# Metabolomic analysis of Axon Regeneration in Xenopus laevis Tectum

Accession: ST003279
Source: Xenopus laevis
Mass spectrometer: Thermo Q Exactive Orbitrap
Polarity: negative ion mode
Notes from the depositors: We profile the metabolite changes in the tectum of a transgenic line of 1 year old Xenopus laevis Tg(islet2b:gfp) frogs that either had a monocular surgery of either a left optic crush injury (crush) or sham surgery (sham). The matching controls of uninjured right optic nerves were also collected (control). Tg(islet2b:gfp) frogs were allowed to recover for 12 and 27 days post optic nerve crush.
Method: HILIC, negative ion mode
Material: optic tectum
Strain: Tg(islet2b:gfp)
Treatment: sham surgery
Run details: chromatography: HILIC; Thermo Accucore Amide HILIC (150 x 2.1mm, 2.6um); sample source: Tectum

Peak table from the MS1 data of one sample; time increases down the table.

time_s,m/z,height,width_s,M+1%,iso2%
205,302.028,5.1e3,8,-,-
205,207.918,4.7e3,9,-,-
205,252.014,4.7e3,12,-,-
205,253.827,4.6e3,13,-,-
205,230.766,4.6e3,12,-,-
205,310.962,4.3e3,9,-,-
205,211.830,4.2e3,15,-,-
205,395.176,3.8e3,14,-,-
205,172.941,3.7e3,7,-,-
205,87.723,3.3e3,15,-,-
205,268.061,3.3e3,17,-,-
205,119.993,3.0e3,7,-,-
205,166.834,2.9e3,8,-,-
205,456.674,2.8e3,17,-,-
205,204.791,2.7e3,10,-,-
205,172.110,2.7e3,7,-,-
205,286.741,2.7e3,7,-,-
205,94.924,2.5e3,8,-,-
205,94.003,2.2e3,8,-,-
205,172.064,2.0e3,8,-,-
206,105.018,2.3e4,3,-,-
206,112.982,1.4e4,27,-,-
206,504.711,8.1e3,16,-,-
206,135.004,6.7e3,10,-,-
206,789.474,6.1e3,9,-,-
206,248.887,5.4e3,12,-,-
206,288.088,4.9e3,8,-,-
206,112.987,3.9e3,14,-,-
206,87.721,3.8e3,23,-,-
206,245.752,3.7e3,13,-,-
206,159.886,3.7e3,14,-,-
206,87.717,3.6e3,7,-,-
206,409.192,3.6e3,10,-,-
206,156.911,2.9e3,23,-,-
206,87.723,2.8e3,25,-,-
206,190.842,2.3e3,13,-,-
206,112.978,2.0e3,9,-,-
207,473.707,4.7e3,8,-,-
207,131.035,3.1e3,6,-,-
207,183.857,2.9e3,10,-,-
207,301.100,2.5e3,7,-,-
207,167.931,2.4e3,12,-,-
207,315.116,2.3e3,7,-,-
208,176.817,3.1e4,10,-,-
208,173.084,2.9e4,7,-,-
208,159.869,2.9e4,6,-,-
208,172.083,2.2e4,14,-,-
208,298.097,1.6e4,16,-,-
208,195.806,1.5e4,10,-,-
208,110.999,1.4e4,27,-,-
208,132.863,1.3e4,5,-,-
208,156.056,1.3e4,7,-,-
208,284.081,1.2e4,9,-,-
208,158.870,1.1e4,13,-,-
208,293.090,1.0e4,10,-,-
208,249.099,9.5e3,10,-,-
208,199.800,9.4e3,10,-,-
208,195.805,7.8e3,14,-,-
208,231.071,6.0e3,10,-,-
208,263.115,5.9e3,16,-,-
208,188.861,5.4e3,13,-,-
208,143.864,5.4e3,8,-,-
208,238.093,5.1e3,8,-,-
208,432.583,4.9e3,14,-,-
208,182.810,4.7e3,9,-,-
208,789.490,3.7e3,8,-,-
208,337.996,3.6e3,4,-,-
208,251.115,3.2e3,16,-,-
208,226.824,3.1e3,24,-,-
208,264.136,3.1e3,7,-,-
208,126.904,2.9e3,29,-,-
208,309.067,2.7e3,5,-,-
208,197.837,2.5e3,12,-,-
208,212.882,2.5e3,21,-,-
208,308.982,2.3e3,10,-,-
209,172.091,1.7e4,6,-,-
209,337.081,6.3e3,30,-,-
209,300.031,5.9e3,12,-,-
209,326.188,3.2e3,19,-,-
210,195.817,4.3e3,12,-,-
210,789.501,3.4e3,15,-,-
211,107.993,2.3e4,6,-,-
214,257.819,5.2e4,4,-,-
214,68.994,4.0e4,13,-,-
214,236.087,3.7e4,4,-,-
214,178.815,3.0e4,5,-,-
214,159.869,2.7e4,3,-,-
214,135.970,2.3e4,8,-,-
214,383.158,2.1e4,5,25,-
214,172.084,1.8e4,16,-,-
214,105.959,1.7e4,10,-,-
214,224.803,1.7e4,8,-,-
214,107.993,1.6e4,6,-,-
214,246.125,1.3e4,4,-,-
214,182.896,1.3e4,4,-,-
214,172.084,1.1e4,9,-,-
214,308.964,9.6e3,4,-,-
214,172.092,8.2e3,6,-,-
214,321.103,7.6e3,28,-,-
214,429.145,7.5e3,6,-,-
214,408.179,7.2e3,7,-,-
214,219.090,6.4e3,8,-,-
214,272.062,5.9e3,5,-,-
214,454.677,5.5e3,5,-,-
214,210.071,5.5e3,4,-,-
214,211.806,5.3e3,6,-,-
214,415.647,5.0e3,5,-,-
214,131.035,4.8e3,4,-,-
214,288.088,4.4e3,9,-,-
214,258.055,3.8e3,19,-,-
214,117.018,3.7e3,5,-,-
214,87.724,2.9e3,16,-,-
214,335.993,2.9e3,5,-,-
214,90.009,2.5e3,24,-,-
214,490.696,2.5e3,8,-,-
214,211.058,2.5e3,16,-,-
214,789.538,2.4e3,5,-,-
214,117.020,2.2e3,7,-,-
214,218.986,2.1e3,10,-,-
214,595.326,1.8e3,8,-,-
215,128.959,5.1e4,5,-,-
215,180.899,4.7e4,4,-,-
215,170.870,4.7e4,5,-,-
215,248.961,3.3e4,5,-,-
215,219.855,3.0e4,4,-,-
215,221.852,2.8e4,4,-,-
215,139.001,2.6e4,12,-,-
215,197.812,1.8e4,16,-,-
215,316.948,1.7e4,5,-,-
215,179.902,1.7e4,5,-,-
215,129.975,1.4e4,5,-,-
215,177.844,1.2e4,5,-,-
215,204.944,1.1e4,9,-,-
215,223.849,1.0e4,12,-,-
215,179.841,9.6e3,3,-,-
215,332.922,9.1e3,8,-,-
215,128.877,9.1e3,4,-,-
215,171.870,7.7e3,5,-,-
215,163.846,7.2e3,5,-,-
215,384.936,7.1e3,9,-,-
215,208.826,6.8e3,12,-,-
215,161.875,6.8e3,18,-,-
215,159.859,6.6e3,6,-,-
215,145.941,5.7e3,18,-,-
215,87.725,3.3e3,18,-,-
215,87.726,2.5e3,19,-,-
216,196.853,2.9e3,18,-,-
217,105.959,1.1e4,7,-,-
218,229.791,4.8e3,30,-,-
220,224.803,1.7e4,13,-,-
220,157.862,9.6e3,6,-,-
220,141.867,7.3e3,16,-,-
220,180.813,6.9e3,5,-,-
220,230.766,4.5e3,12,-,-
220,204.791,3.3e3,14,-,-
221,170.870,4.1e4,12,-,-
221,128.959,3.7e4,6,-,-
221,172.867,2.9e4,13,-,-
221,189.931,2.5e4,14,-,-
221,107.993,2.5e4,10,-,-
221,105.018,2.3e4,4,-,-
221,93.007,2.1e4,4,-,-
221,91.002,2.0e4,8,-,-
221,221.852,1.9e4,5,-,-
221,219.855,1.6e4,4,-,-
221,102.956,1.1e4,4,-,-
221,159.878,1.0e4,10,-,-
221,159.844,8.3e3,6,-,-
221,264.935,6.4e3,9,-,-
221,179.841,6.3e3,6,-,-
221,174.864,5.1e3,5,-,-
221,311.169,5.0e3,10,-,-
221,92.927,3.5e3,12,-,-
222,255.822,4.8e4,6,-,-
222,257.819,4.3e4,6,-,-
222,441.682,3.9e4,5,-,-
222,439.685,3.4e4,5,-,-
222,166.832,3.2e4,14,-,-
222,163.839,2.4e4,13,-,-
222,146.938,2.1e4,14,-,-
222,139.001,2.1e4,12,-,-
222,197.803,1.8e4,12,-,-
222,214.880,1.3e4,14,-,-
222,136.909,1.2e4,13,-,-
222,195.815,9.3e3,17,-,-
222,226.801,8.7e3,13,-,-
222,199.800,8.5e3,10,-,-
222,445.676,7.5e3,6,-,-
222,160.838,5.0e3,14,-,-
222,265.851,4.6e3,9,-,-
222,178.904,4.2e3,18,-,-
222,208.837,3.5e3,5,-,-
222,203.947,3.4e3,9,-,-
222,247.890,3.3e3,22,-,-
222,181.838,3.0e3,14,-,-
222,167.931,2.4e3,9,-,-
222,315.116,2.2e3,14,-,-
223,142.896,2.9e4,8,-,-
223,212.881,1.9e3,21,-,-
224,186.103,2.9e4,4,-,-
224,167.836,2.1e4,30,-,-
224,158.870,1.4e4,35,-,-
224,181.860,8.1e3,27,-,-
224,132.863,5.7e3,6,-,-
224,231.829,4.7e3,17,-,-
224,239.793,2.8e3,18,-,-
224,258.056,1.8e3,13,-,-
225,195.806,1.5e4,9,-,-
225,197.804,1.4e4,14,-,-
225,468.078,2.9e3,9,-,-
225,234.761,2.7e3,27,-,-
226,112.989,2.4e3,14,-,-
226,484.264,1.9e3,14,-,-
227,443.679,2.6e4,4,-,-
227,159.869,2.1e4,5,-,-
227,194.988,1.9e4,21,-,-
227,135.970,1.7e4,6,-,-
227,105.959,1.5e4,7,-,-
227,172.084,1.3e4,13,-,-
227,197.814,9.2e3,16,-,-
227,172.084,7.6e3,7,-,-
227,199.809,6.8e3,7,-,-
227,179.841,5.8e3,6,-,-
227,188.933,4.5e3,18,-,-
227,107.985,3.4e3,7,-,-
227,335.999,2.9e3,14,-,-
227,125.872,2.9e3,16,-,-
227,456.674,2.8e3,12,-,-
227,197.836,2.5e3,7,-,-
227,230.986,2.3e3,34,-,-
227,251.115,2.2e3,13,-,-
227,197.779,2.0e3,7,-,-
227,315.805,2.0e3,8,-,-
227,197.797,1.9e3,9,-,-
227,110.933,1.9e3,13,-,-
228,82.971,4.6e4,10,-,-
228,68.994,3.5e4,9,-,-
228,191.855,2.1e4,14,-,-
228,169.873,9.8e3,7,-,-
228,105.018,8.2e3,4,-,-
228,139.896,7.2e3,51,-,-
228,249.099,5.5e3,14,-,-
228,213.803,4.5e3,20,-,-
228,237.795,3.8e3,6,-,-
228,232.764,3.5e3,15,-,-
228,141.894,3.3e3,37,-,-
228,310.734,3.0e3,20,-,-
228,302.029,2.7e3,21,-,-
228,231.984,2.2e3,7,-,-
228,201.897,2.0e3,29,-,-
229,128.959,2.7e4,3,-,-
229,148.952,2.2e4,4,-,-
229,84.989,1.7e4,5,-,-
229,118.991,4.4e3,5,-,-
229,248.973,3.6e3,32,-,-
229,789.518,3.5e3,14,-,-
229,419.085,2.8e3,22,-,-
229,135.075,1.9e3,8,-,-
230,211.058,2.0e3,8,-,-
230,112.972,2.0e3,15,-,-
235,196.811,3.9e4,5,21,-
235,197.802,1.6e4,4,-,-
235,107.993,1.3e4,6,-,-
235,93.007,1.3e4,4,-,-
235,139.001,1.3e4,14,-,-
235,224.803,1.1e4,7,-,-
235,105.018,8.5e3,4,-,-
235,243.755,8.4e3,5,-,-
235,102.956,7.6e3,3,-,-
235,146.891,5.2e3,20,-,-
236,123.901,4.3e4,5,-,-
236,257.819,2.8e4,4,-,-
236,128.959,2.8e4,5,-,-
236,255.822,2.5e4,4,-,-
236,142.896,2.3e4,7,-,-
236,203.799,2.1e4,19,-,-
236,219.855,1.6e4,5,-,-
236,441.682,1.6e4,4,-,-
236,439.685,1.4e4,4,-,-
236,197.812,1.2e4,4,-,-
236,195.806,1.2e4,7,-,-
236,182.896,1.1e4,4,-,-
236,159.844,1.1e4,4,-,-
236,259.816,9.9e3,5,-,-
236,443.679,9.9e3,3,-,-
236,159.878,9.7e3,4,-,-
236,195.815,7.8e3,5,-,-
236,437.687,7.1e3,4,-,-
236,141.867,7.1e3,4,-,-
236,179.841,6.8e3,17,-,-
236,222.830,6.5e3,17,-,-
236,210.824,5.9e3,4,-,-
236,284.081,5.5e3,4,-,-
236,172.092,5.2e3,6,-,-
236,159.859,4.6e3,23,-,-
236,469.713,4.5e3,7,-,-
236,199.811,3.3e3,3,-,-
236,140.912,3.2e3,3,-,-
236,452.680,2.9e3,13,-,-
236,120.927,2.5e3,9,-,-
238,148.951,1.1e4,4,-,-
238,189.892,2.5e3,9,-,-
238,117.018,1.9e3,16,-,-
239,172.092,5.3e3,7,-,-
239,206.789,3.0e3,17,-,-
240,68.994,2.4e4,13,-,-
240,142.896,2.3e4,12,-,-
240,224.803,1.2e4,15,-,-
240,214.880,8.2e3,14,-,-
240,181.860,6.1e3,14,-,-
240,238.858,4.7e3,18,-,-
240,306.967,3.6e3,14,-,-
240,222.811,3.2e3,7,-,-
240,215.800,2.7e3,20,-,-
240,436.072,2.3e3,8,-,-
240,131.035,2.3e3,14,-,-
240,182.810,1.9e3,7,-,-
241,123.901,4.7e4,4,-,-
241,196.811,4.1e4,15,-,-
241,128.959,3.6e4,9,-,-
241,180.972,3.2e4,10,-,-
241,180.899,3.2e4,5,-,-
241,177.865,2.0e4,7,-,-
241,194.988,1.6e4,14,-,-
241,107.993,1.5e4,4,-,-
241,197.803,1.4e4,19,-,-
241,135.970,1.2e4,14,-,-
241,93.007,1.1e4,6,-,-
241,155.970,9.3e3,7,-,-
241,171.870,9.0e3,19,-,-
241,199.800,7.0e3,9,-,-
241,218.817,6.6e3,14,-,-
241,213.803,5.6e3,12,-,-
241,203.844,4.9e3,19,-,-
241,231.829,4.8e3,6,-,-
241,229.791,4.7e3,15,-,-
241,226.801,4.3e3,22,-,-
241,332.922,3.9e3,13,-,-
241,157.967,3.7e3,15,-,-
241,211.806,3.6e3,16,-,-
241,209.061,3.4e3,19,-,-
241,88.003,3.4e3,15,-,-
241,156.911,2.1e3,17,-,-
241,91.876,1.9e3,21,-,-
243,82.971,4.2e4,16,-,-
243,102.956,1.0e4,8,-,-
243,92.927,4.4e3,8,-,-
243,384.161,2.1e3,7,-,-
244,170.870,4.6e4,20,-,-
244,208.826,4.4e3,12,-,-
245,180.899,5.0e4,14,-,-
245,123.901,4.4e4,4,-,-
245,189.931,4.3e4,10,-,-
245,161.842,3.7e4,14,-,-
245,166.832,3.7e4,14,-,-
245,172.867,3.4e4,14,-,-
245,163.839,3.2e4,14,-,-
245,179.902,2.2e4,8,-,-
245,177.865,1.9e4,12,-,-
245,221.852,1.9e4,13,-,-
245,219.855,1.8e4,12,-,-
245,182.896,1.5e4,15,-,-
245,158.978,1.5e4,12,-,-
245,159.844,1.3e4,10,-,-
245,204.944,1.2e4,9,-,-
245,126.880,1.1e4,13,-,-
245,195.806,1.1e4,10,-,-
245,159.878,1.1e4,7,-,-
245,145.941,1.1e4,9,-,-
245,181.899,9.2e3,13,-,-
245,157.862,8.1e3,13,-,-
245,128.877,7.9e3,12,-,-
245,248.887,7.9e3,13,-,-
245,177.844,7.4e3,12,-,-
245,196.947,6.5e3,10,-,-
245,129.975,5.8e3,9,-,-
245,161.875,5.7e3,16,-,-
245,223.849,5.5e3,9,-,-
245,174.864,4.9e3,18,-,-
245,118.930,4.7e3,18,-,-
245,163.846,4.5e3,18,-,-
245,203.947,4.3e3,10,-,-
245,135.912,4.2e3,18,-,-
245,184.886,3.8e3,17,-,-
245,182.899,3.6e3,12,-,-
245,257.047,3.6e3,18,-,-
245,173.867,3.4e3,9,-,-
245,204.791,3.3e3,14,-,-
245,326.830,3.1e3,12,-,-
245,108.901,2.6e3,7,-,-
245,316.801,2.5e3,20,-,-
245,265.851,2.3e3,17,-,-
245,98.948,2.3e3,21,-,-
245,160.975,2.3e3,15,-,-
245,87.726,2.2e3,28,-,-
245,125.872,2.1e3,15,-,-
245,87.725,2.0e3,29,-,-
245,250.884,1.9e3,35,-,-
246,148.952,1.7e4,4,-,-
246,169.834,3.7e3,5,-,-
